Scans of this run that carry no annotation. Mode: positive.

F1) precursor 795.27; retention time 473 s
103.02(9)
142.92(9)
157.09(13)
180.12(14)
278.16(11)
320.87(10)
388.84(10)
403.32(12)
428.13(11)
456.86(11)
479.47(10)
536.91(9)
583.87(11)
625.79(12)
626.19(9)
659.29(100)
659.38(12)
659.90(10)
660.29(62)
660.44(9)
709.17(12)
710.57(11)
730.46(12)
730.62(10)
778.20(10)
793.42(9)
793.49(12)
795.56(13)

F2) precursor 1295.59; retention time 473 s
178.93(11)
226.96(14)
274.19(10)
388.88(15)
430.92(10)
440.93(12)
453.88(14)
468.11(10)
512.94(9)
514.41(10)
555.43(9)
611.43(9)
646.61(9)
659.29(100)
659.38(10)
660.29(55)
661.30(16)
663.45(9)
663.59(9)
693.78(10)
727.79(11)
732.08(10)
748.76(17)
805.63(10)
850.90(9)
871.19(13)
907.19(10)
1070.61(10)

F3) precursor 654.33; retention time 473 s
45.08(32)
56.75(28)
83.05(33)
98.98(41)
147.11(25)
160.58(27)
172.12(37)
183.06(24)
184.08(36)
193.95(31)
226.95(55)
285.20(24)
295.10(25)
313.13(25)
317.20(25)
327.04(25)
337.03(75)
338.06(27)
391.16(25)
393.08(24)
394.09(30)
418.87(27)
470.13(32)
525.18(41)
581.24(100)
582.24(64)
631.08(34)
654.39(32)

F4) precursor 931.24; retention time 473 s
134.99(38)
158.96(39)
162.21(46)
226.95(64)
227.94(49)
228.95(44)
262.15(44)
274.16(39)
291.12(40)
291.23(45)
293.12(44)
293.16(38)
295.14(42)
295.18(44)
299.07(43)
308.15(43)
362.92(42)
366.91(43)
377.30(46)
407.21(51)
430.91(55)
488.86(41)
540.78(43)
659.29(100)
660.30(66)
661.28(66)
689.36(40)
796.59(44)

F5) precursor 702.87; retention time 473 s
131.49(4)
158.96(26)
226.95(28)
227.96(5)
305.16(5)
310.91(4)
345.82(4)
349.20(5)
363.93(5)
389.26(4)
393.17(5)
394.24(6)
420.68(4)
459.27(5)
523.04(5)
542.86(5)
659.17(5)
659.29(100)
660.29(50)
661.29(16)
662.29(7)
662.30(7)
668.20(5)
677.27(5)
677.30(5)
699.58(5)
700.55(4)
700.60(5)

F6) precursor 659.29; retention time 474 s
98.01(20)
123.11(26)
128.59(23)
139.00(20)
140.96(21)
158.96(33)
205.11(22)
223.03(23)
239.48(21)
241.19(19)
247.17(26)
264.92(20)
287.15(20)
327.07(27)
340.90(20)
342.21(27)
370.88(29)
383.14(25)
415.29(24)
439.21(26)
495.27(30)
585.22(22)
628.34(21)
635.40(23)
657.66(21)
659.12(26)
659.29(100)
659.44(34)

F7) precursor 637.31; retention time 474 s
81.05(27)
90.98(32)
98.45(26)
104.22(26)
109.10(26)
113.71(31)
133.06(25)
158.97(50)
184.08(26)
226.95(46)
227.04(26)
257.06(38)
280.37(24)
283.25(26)
310.30(25)
335.18(25)
337.02(54)
393.08(52)
408.33(25)
446.10(25)
490.34(25)
525.19(48)
581.24(100)
582.23(62)
626.88(30)
634.39(31)
637.37(24)
637.40(40)

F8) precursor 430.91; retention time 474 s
81.19(32)
135.12(38)
145.42(13)
147.12(38)
158.96(100)
158.99(26)
159.55(16)
163.11(33)
184.89(44)
193.08(23)
221.11(33)
226.97(16)
267.07(23)
276.14(23)
311.31(26)
318.20(23)
319.18(45)
327.55(22)
331.20(24)
346.73(44)
347.93(28)
349.72(10)
367.34(28)
375.22(26)
376.25(33)
387.21(20)
429.28(19)
431.27(37)

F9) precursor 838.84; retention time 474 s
46.96(14)
66.60(21)
84.40(16)
90.97(18)
125.13(22)
137.01(15)
158.97(52)
163.07(17)
173.07(21)
195.09(18)
226.95(100)
227.96(14)
261.69(15)
270.97(14)
283.03(18)
291.11(18)
307.17(15)
335.15(21)
362.93(59)
362.97(14)
369.16(24)
436.89(14)
498.88(16)
517.46(15)
568.28(15)
603.30(20)
626.26(16)
651.39(14)

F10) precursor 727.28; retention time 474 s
148.81(39)
158.97(32)
175.70(39)
193.09(31)
210.90(32)
252.95(29)
263.09(32)
270.98(33)
277.14(30)
287.71(38)
291.08(28)
304.86(34)
365.15(27)
371.18(34)
392.16(36)
398.88(31)
426.32(28)
426.85(32)
439.28(31)
452.81(31)
502.89(29)
659.28(55)
659.34(34)
681.71(28)
685.43(100)
686.44(72)
727.19(33)
727.49(31)

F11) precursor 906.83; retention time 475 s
85.14(23)
133.93(24)
134.99(18)
135.44(18)
158.96(55)
174.13(24)
194.65(23)
226.92(24)
226.95(100)
292.97(16)
294.94(16)
362.93(35)
401.30(16)
430.91(43)
435.90(19)
498.89(17)
499.91(16)
500.87(23)
553.38(19)
566.88(24)
567.26(20)
638.59(22)
653.18(19)
678.74(18)
685.46(22)
771.47(23)
843.59(17)
902.68(17)

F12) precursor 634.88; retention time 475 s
98.95(23)
99.49(17)
100.14(17)
132.99(15)
135.12(15)
153.32(20)
154.02(15)
156.95(20)
158.96(100)
158.99(21)
193.10(22)
226.95(69)
296.90(18)
305.13(22)
305.18(17)
312.31(22)
327.08(15)
359.20(17)
362.95(16)
373.31(16)
420.85(16)
501.41(17)
534.90(17)
581.25(30)
590.42(21)
591.31(18)
592.78(20)
632.87(22)

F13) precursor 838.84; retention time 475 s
66.52(13)
71.19(12)
90.98(15)
135.01(14)
141.32(16)
145.92(11)
158.80(11)
158.96(34)
226.95(100)
227.97(19)
230.92(13)
235.20(13)
249.15(16)
288.92(13)
294.94(29)
362.93(26)
366.79(12)
430.92(29)
527.43(14)
566.85(12)
573.64(14)
622.73(12)
647.95(12)
702.86(12)
755.54(12)
781.71(12)
810.70(12)
839.05(12)

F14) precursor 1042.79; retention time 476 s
91.21(31)
102.99(23)
135.00(31)
158.97(24)
179.48(30)
189.08(30)
226.95(100)
277.09(25)
334.23(24)
350.19(25)
362.75(24)
362.92(35)
377.31(26)
430.91(71)
478.82(38)
498.90(38)
502.85(34)
509.70(37)
530.42(23)
628.36(24)
675.10(34)
685.43(23)
691.52(26)
759.01(27)
772.43(42)
807.29(25)
1039.78(27)
1042.61(25)

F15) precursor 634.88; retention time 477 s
52.71(19)
101.11(18)
123.12(17)
157.44(15)
158.65(15)
158.78(24)
158.97(38)
184.90(15)
191.10(17)
224.92(18)
226.95(100)
227.96(21)
239.04(18)
252.91(17)
283.16(16)
287.13(17)
296.89(14)
309.14(18)
362.16(19)
362.86(17)
400.27(16)
417.35(16)
419.33(17)
500.34(15)
581.24(16)
631.58(20)
632.89(15)
633.13(17)

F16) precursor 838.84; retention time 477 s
60.52(10)
127.91(10)
135.01(11)
158.96(33)
168.26(11)
174.94(10)
181.12(16)
184.01(11)
226.95(100)
227.95(18)
228.95(17)
257.22(11)
289.11(14)
314.27(10)
349.78(11)
362.92(28)
379.23(11)
403.33(11)
446.88(13)
492.50(10)
497.12(12)
498.91(14)
636.53(12)
660.72(13)
665.66(11)
680.76(12)
731.45(12)
811.60(10)

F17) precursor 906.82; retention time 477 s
73.27(36)
82.60(36)
115.70(29)
133.99(29)
158.96(60)
159.97(29)
176.04(26)
201.37(26)
219.10(38)
222.12(25)
226.95(100)
247.15(23)
347.02(29)
355.78(32)
362.92(42)
430.91(45)
537.51(23)
566.92(23)
590.76(34)
627.33(31)
660.39(31)
673.14(27)
673.49(24)
695.31(25)
710.24(31)
828.72(23)
874.11(27)
902.59(31)

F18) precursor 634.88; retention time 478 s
58.58(22)
69.44(14)
84.68(15)
90.98(18)
118.87(14)
136.58(15)
158.54(19)
158.96(28)
158.98(25)
160.65(13)
162.83(13)
174.33(15)
205.62(13)
219.10(15)
221.11(14)
226.04(22)
226.87(19)
226.95(100)
248.17(13)
277.21(14)
283.27(14)
306.21(19)
445.34(15)
507.30(14)
525.18(14)
573.48(14)
616.67(16)
635.07(13)

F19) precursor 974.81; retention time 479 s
176.95(22)
185.46(17)
216.05(18)
226.95(100)
227.95(29)
264.92(15)
305.18(16)
358.21(16)
362.93(18)
365.90(16)
415.77(17)
430.91(25)
444.42(16)
498.94(17)
548.48(17)
589.08(17)
608.70(15)
678.81(16)
679.77(19)
684.45(16)
695.57(19)
703.45(16)
732.77(17)
746.44(20)
763.25(19)
773.59(16)
971.70(17)
973.19(20)

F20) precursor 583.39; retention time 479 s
106.85(33)
137.13(29)
167.14(28)
203.06(23)
223.17(35)
224.91(38)
226.97(31)
235.12(24)
240.92(30)
240.95(22)
241.03(32)
264.90(26)
264.93(30)
280.90(31)
296.28(23)
348.90(29)
362.94(26)
377.17(30)
382.83(26)
431.34(28)
447.30(26)
511.38(22)
527.34(30)
543.48(23)
544.83(32)
553.78(23)
568.57(23)
583.38(100)

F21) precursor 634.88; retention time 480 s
68.37(19)
86.39(21)
101.98(19)
141.12(22)
147.30(19)
152.91(19)
158.96(39)
177.53(21)
179.24(26)
198.13(19)
203.17(19)
223.10(25)
226.86(27)
226.95(100)
227.96(42)
229.56(19)
234.14(22)
263.12(19)
294.94(20)
298.97(21)
301.28(21)
305.17(22)
347.26(20)
459.30(19)
606.09(27)
607.84(19)
631.84(20)
634.74(21)

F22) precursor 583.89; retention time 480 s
121.06(34)
158.96(35)
167.06(30)
174.93(34)
219.07(31)
224.90(32)
240.92(32)
244.92(43)
247.18(40)
263.98(43)
282.32(33)
330.89(35)
331.89(36)
335.23(30)
344.84(32)
346.84(31)
362.90(36)
371.24(38)
379.15(32)
382.86(30)
383.14(43)
423.32(36)
457.41(33)
528.37(34)
530.78(31)
540.80(34)
581.05(51)
583.88(100)

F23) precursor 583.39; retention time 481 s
98.40(19)
155.76(15)
158.96(35)
191.00(16)
203.12(18)
222.91(22)
226.95(16)
235.12(21)
240.92(16)
242.93(29)
244.89(17)
282.94(24)
312.87(21)
335.18(24)
344.84(21)
352.85(16)
382.83(20)
385.29(21)
388.85(19)
420.86(17)
485.39(25)
527.36(17)
527.41(21)
550.31(16)
580.78(16)
581.36(33)
583.07(35)
583.39(100)

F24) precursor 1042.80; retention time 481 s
55.47(19)
158.96(34)
203.13(16)
221.15(17)
226.67(15)
226.95(100)
264.94(20)
283.02(16)
308.94(16)
361.30(17)
362.99(31)
375.26(17)
384.14(15)
423.17(15)
428.09(17)
430.91(27)
432.93(16)
455.35(20)
524.38(18)
531.33(17)
539.42(17)
566.75(16)
634.87(18)
642.86(19)
686.45(23)
699.48(17)
761.27(19)
838.87(23)

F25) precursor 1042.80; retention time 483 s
49.74(24)
90.17(16)
105.24(17)
146.99(19)
158.96(16)
191.95(21)
213.77(26)
226.95(100)
227.94(17)
228.96(17)
262.87(20)
289.14(22)
362.93(29)
366.87(17)
394.82(17)
409.18(19)
426.85(19)
430.92(20)
430.93(32)
474.91(16)
498.90(19)
545.44(19)
566.87(26)
685.42(31)
773.46(21)
788.88(19)
840.60(20)
1042.71(18)

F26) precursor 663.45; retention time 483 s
107.00(24)
177.13(24)
193.09(23)
230.93(23)
231.93(24)
252.87(25)
253.87(24)
261.86(29)
267.13(23)
327.07(47)
351.25(30)
383.15(37)
397.49(25)
403.25(24)
439.20(100)
440.18(23)
447.32(28)
467.85(32)
495.27(67)
495.34(25)
509.19(29)
528.85(24)
551.33(52)
552.34(24)
611.86(26)
634.45(24)
643.18(24)
663.42(61)

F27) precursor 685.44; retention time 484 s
213.01(5)
226.95(5)
298.91(5)
305.17(5)
315.09(6)
329.25(5)
359.02(6)
367.85(6)
367.92(8)
368.03(6)
402.84(6)
441.97(6)
460.37(5)
510.64(5)
541.38(5)
549.35(6)
569.41(5)
579.51(6)
587.45(6)
625.46(6)
627.42(8)
628.53(6)
650.38(7)
673.11(5)
682.10(8)
683.64(10)
685.44(100)
685.66(5)

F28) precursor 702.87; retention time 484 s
123.04(13)
158.96(49)
171.20(12)
187.85(11)
193.08(12)
220.13(13)
226.95(100)
226.98(12)
227.95(20)
230.92(13)
290.27(13)
298.92(11)
347.18(12)
362.93(16)
368.97(11)
378.23(13)
397.60(13)
403.30(11)
429.07(12)
430.91(11)
510.97(14)
598.42(12)
620.38(11)
676.44(11)
682.48(11)
683.95(14)
700.50(13)
702.58(11)

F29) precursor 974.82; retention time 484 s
56.65(14)
126.35(21)
132.43(18)
146.28(14)
151.58(14)
178.95(15)
191.03(14)
203.44(21)
226.95(100)
227.96(15)
266.15(16)
294.94(14)
309.14(16)
337.19(17)
352.49(18)
362.93(28)
381.89(16)
393.61(20)
430.91(39)
430.96(18)
453.90(14)
498.91(14)
535.38(14)
543.39(21)
770.70(18)
822.28(14)
872.72(19)
909.63(14)

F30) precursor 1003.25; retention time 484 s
158.96(41)
226.95(100)
256.97(53)
263.15(49)
287.96(38)
300.07(42)
317.93(37)
324.95(40)
341.16(65)
345.16(47)
420.86(40)
453.16(41)
477.09(43)
595.42(39)
616.84(52)
624.72(60)
628.51(37)
641.83(38)
660.84(46)
662.95(38)
682.02(44)
685.41(62)
702.72(44)
710.69(41)
714.98(44)
809.51(39)
916.69(53)
1003.25(85)

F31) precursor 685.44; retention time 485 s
87.27(7)
153.51(7)
158.96(11)
162.94(7)
184.89(7)
196.66(8)
202.90(8)
226.95(14)
277.13(8)
289.18(10)
315.18(7)
381.93(8)
394.24(8)
405.29(7)
433.21(7)
440.19(8)
481.78(10)
482.30(8)
497.51(8)
503.34(8)
528.21(7)
597.47(8)
640.38(11)
655.81(9)
682.45(7)
683.56(9)
685.43(100)
685.56(10)

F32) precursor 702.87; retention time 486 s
78.07(15)
104.99(13)
127.72(13)
158.96(45)
159.96(18)
162.05(12)
226.80(11)
226.95(100)
227.95(14)
292.95(14)
321.12(13)
347.23(11)
359.25(13)
364.93(17)
371.17(13)
382.89(12)
396.29(14)
421.18(13)
496.32(14)
499.41(13)
571.47(12)
582.87(11)
589.91(18)
625.55(11)
647.45(13)
679.11(16)
700.44(17)
700.96(18)

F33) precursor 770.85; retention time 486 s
46.69(24)
90.30(23)
124.51(23)
147.00(26)
158.96(63)
158.98(24)
165.07(26)
176.94(22)
185.58(23)
212.14(27)
226.95(100)
226.98(34)
227.95(38)
228.95(25)
232.14(28)
291.17(24)
321.20(23)
362.92(54)
363.93(23)
399.22(25)
501.19(23)
520.29(24)
540.34(24)
556.84(24)
568.39(25)
685.65(22)
767.62(25)
770.65(23)

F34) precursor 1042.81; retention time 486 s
53.07(27)
106.27(28)
114.13(31)
226.95(100)
227.95(27)
228.96(56)
335.20(27)
362.93(59)
378.22(40)
385.36(28)
430.82(28)
430.92(54)
443.36(30)
461.23(30)
498.89(31)
502.89(28)
559.31(28)
566.89(34)
633.38(27)
683.05(28)
686.43(31)
686.48(38)
727.39(41)
789.90(38)
808.68(40)
912.58(35)
1039.49(33)
1040.87(29)

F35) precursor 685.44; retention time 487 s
90.98(8)
148.74(10)
162.94(8)
172.64(8)
177.77(8)
197.02(9)
249.10(8)
297.31(9)
311.30(9)
329.32(9)
332.14(9)
380.92(9)
389.23(9)
433.29(8)
449.26(8)
462.29(8)
553.32(9)
582.40(8)
593.38(8)
601.41(8)
620.53(10)
667.54(10)
672.48(8)
683.62(9)
683.75(9)
685.43(100)
685.52(8)
685.58(9)

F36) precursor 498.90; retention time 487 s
80.31(24)
90.98(38)
112.58(40)
132.23(27)
144.93(28)
158.96(100)
165.13(44)
195.14(32)
226.96(25)
240.01(38)
252.87(41)
260.54(23)
295.16(32)
321.41(35)
322.86(27)
331.16(31)
334.41(31)
350.36(37)
373.31(29)
429.34(23)
434.09(22)
457.16(26)
458.22(36)
496.34(32)
496.85(38)
497.33(27)
498.86(41)
499.27(28)

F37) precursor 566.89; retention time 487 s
45.51(32)
50.80(24)
61.05(21)
61.69(29)
71.41(32)
75.12(23)
121.44(18)
123.11(22)
137.15(22)
158.96(100)
165.06(24)
171.10(41)
226.95(76)
227.95(28)
259.95(21)
277.14(21)
298.92(18)
319.30(23)
359.21(21)
371.15(19)
390.57(23)
429.35(23)
468.42(25)
505.40(27)
532.35(24)
533.33(19)
565.34(26)
566.69(25)

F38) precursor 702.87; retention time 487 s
90.98(12)
158.96(60)
162.71(14)
181.06(13)
209.70(15)
218.15(14)
226.95(100)
226.99(17)
227.96(12)
253.14(13)
353.25(15)
358.21(13)
362.96(14)
366.91(13)
371.16(15)
403.09(13)
409.26(17)
441.22(15)
491.27(15)
503.32(14)
575.49(14)
598.78(13)
672.96(14)
678.38(14)
699.44(16)
700.63(23)
700.97(14)
702.49(18)

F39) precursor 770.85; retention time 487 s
77.89(13)
116.23(13)
132.91(10)
158.97(34)
171.13(11)
179.10(10)
191.10(14)
218.30(10)
226.06(11)
226.95(100)
226.98(11)
227.95(11)
227.98(10)
228.96(10)
270.99(11)
304.19(14)
362.93(15)
437.28(14)
520.81(10)
552.14(11)
626.79(10)
640.94(14)
660.80(10)
670.46(11)
765.00(12)
767.71(13)
768.16(10)
770.63(10)

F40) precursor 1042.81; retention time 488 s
77.30(23)
90.64(19)
137.67(21)
158.96(23)
226.95(100)
230.93(21)
362.92(26)
362.98(19)
371.16(19)
375.20(24)
377.15(23)
390.31(19)
430.83(19)
430.91(36)
432.89(24)
452.85(32)
469.23(20)
494.78(22)
526.30(20)
548.80(22)
566.92(19)
570.81(25)
575.50(19)
583.66(24)
637.30(20)
685.44(37)
693.28(20)
748.23(19)

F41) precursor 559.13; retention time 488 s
127.92(24)
157.10(38)
158.96(42)
207.03(25)
220.94(24)
226.95(32)
240.92(27)
265.55(26)
282.91(27)
283.85(35)
285.63(23)
325.92(23)
390.31(29)
397.54(23)
429.06(24)
464.20(25)
491.34(37)
515.29(28)
526.35(34)
531.39(25)
543.43(27)
548.33(25)
556.48(25)
559.13(100)
559.21(30)
559.33(24)
559.39(47)
559.47(45)

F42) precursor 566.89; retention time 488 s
60.85(24)
64.43(18)
71.08(17)
77.31(21)
90.98(19)
123.05(19)
126.05(21)
137.93(21)
158.96(54)
159.97(18)
196.11(20)
201.17(18)
226.95(100)
227.98(16)
230.92(18)
298.92(20)
299.89(16)
300.88(26)
323.14(24)
329.13(21)
347.19(18)
391.21(18)
392.21(22)
480.18(18)
563.33(24)
564.39(21)
564.44(17)
566.84(18)

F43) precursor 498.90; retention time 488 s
48.65(19)
122.09(20)
158.96(100)
159.99(23)
162.69(21)
184.88(20)
226.95(80)
226.98(32)
230.92(22)
243.78(27)
251.11(19)
289.21(19)
308.85(24)
309.14(19)
322.86(23)
366.21(23)
385.17(30)
399.26(24)
402.26(34)
409.25(25)
430.29(25)
466.31(27)
495.82(24)
496.33(21)
496.37(22)
496.46(27)
496.82(21)
497.32(20)

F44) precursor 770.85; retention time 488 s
90.98(29)
96.87(20)
120.45(21)
132.11(21)
134.16(25)
158.96(76)
177.98(29)
217.04(24)
217.20(22)
220.53(26)
226.95(100)
227.95(21)
228.95(20)
230.92(20)
235.08(19)
249.18(19)
294.94(50)
359.05(19)
362.89(20)
362.93(29)
411.12(19)
424.84(21)
566.78(22)
599.89(28)
702.00(25)
739.47(20)
767.67(32)
770.68(29)

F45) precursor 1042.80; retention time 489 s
123.05(24)
137.01(27)
158.96(26)
207.68(28)
226.95(100)
273.62(21)
352.99(22)
354.89(27)
362.92(23)
403.65(23)
404.82(21)
427.33(21)
430.92(62)
432.92(24)
488.39(22)
499.90(22)
547.34(27)
554.85(30)
563.32(28)
566.88(46)
569.79(25)
634.88(40)
639.86(26)
686.41(24)
687.45(21)
785.01(23)
794.70(25)
937.65(30)

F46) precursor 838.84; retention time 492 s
53.64(6)
65.67(6)
92.57(7)
106.04(6)
158.96(31)
178.08(7)
192.84(7)
209.07(6)
226.95(100)
227.17(7)
227.95(7)
248.73(6)
294.94(9)
340.74(7)
362.93(21)
363.94(7)
430.92(23)
434.84(6)
461.74(6)
509.83(7)
549.82(7)
756.80(7)
766.83(7)
779.41(6)
810.22(8)
814.23(7)
814.52(7)
838.73(7)

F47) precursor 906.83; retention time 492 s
90.99(11)
95.14(16)
100.04(10)
123.36(11)
123.95(12)
142.76(13)
158.96(34)
173.81(14)
216.69(14)
226.95(100)
247.11(10)
333.70(13)
340.31(15)
362.92(39)
363.14(11)
419.40(11)
430.86(11)
430.92(43)
431.28(12)
448.31(12)
486.05(11)
548.36(12)
598.73(13)
781.07(11)
785.66(11)
840.59(13)
875.59(11)
906.68(11)

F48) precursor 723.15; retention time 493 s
123.12(25)
124.73(20)
135.00(24)
135.02(23)
139.11(25)
140.12(29)
189.01(22)
303.09(23)
352.64(24)
370.89(23)
371.16(33)
392.87(27)
405.33(22)
450.51(22)
465.97(23)
473.37(28)
533.99(25)
682.12(21)
685.43(97)
685.52(25)
686.43(100)
686.52(28)
687.11(22)
703.48(22)
704.49(21)
719.83(22)
723.22(21)
723.43(22)

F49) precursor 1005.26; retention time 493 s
158.96(28)
200.95(21)
225.11(23)
226.95(30)
256.11(22)
271.99(29)
321.87(24)
330.88(23)
341.38(21)
346.93(28)
371.18(24)
442.15(26)
558.90(21)
633.43(21)
644.73(22)
695.45(23)
731.75(25)
735.77(24)
746.80(29)
777.81(24)
787.86(27)
800.68(21)
951.87(22)
973.31(21)
1002.16(30)
1003.24(74)
1005.23(100)
1005.64(21)

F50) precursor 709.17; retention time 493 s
93.51(29)
135.00(26)
158.97(44)
160.97(36)
226.95(41)
277.17(29)
287.14(30)
303.07(28)
361.23(26)
367.07(26)
371.16(75)
409.76(29)
430.91(33)
465.24(33)
509.35(33)
526.32(26)
526.45(30)
583.77(28)
615.29(25)
636.85(28)
662.80(29)
671.96(31)
686.78(32)
707.11(25)
707.17(100)
707.25(28)
707.46(33)
709.16(43)

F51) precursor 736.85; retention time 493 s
109.01(26)
135.01(46)
158.96(27)
161.29(29)
226.95(100)
230.93(33)
231.22(28)
302.15(36)
309.00(31)
381.30(28)
411.14(33)
415.85(32)
430.93(27)
439.24(35)
445.22(29)
496.82(26)
574.86(27)
585.51(25)
634.94(31)
653.07(26)
662.55(27)
662.96(33)
683.79(31)
699.97(35)
704.92(30)
709.10(29)
716.79(34)
736.92(27)

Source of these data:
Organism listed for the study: Actinomyces
Instrument: maXis
Data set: ICBG Stuffs Upload
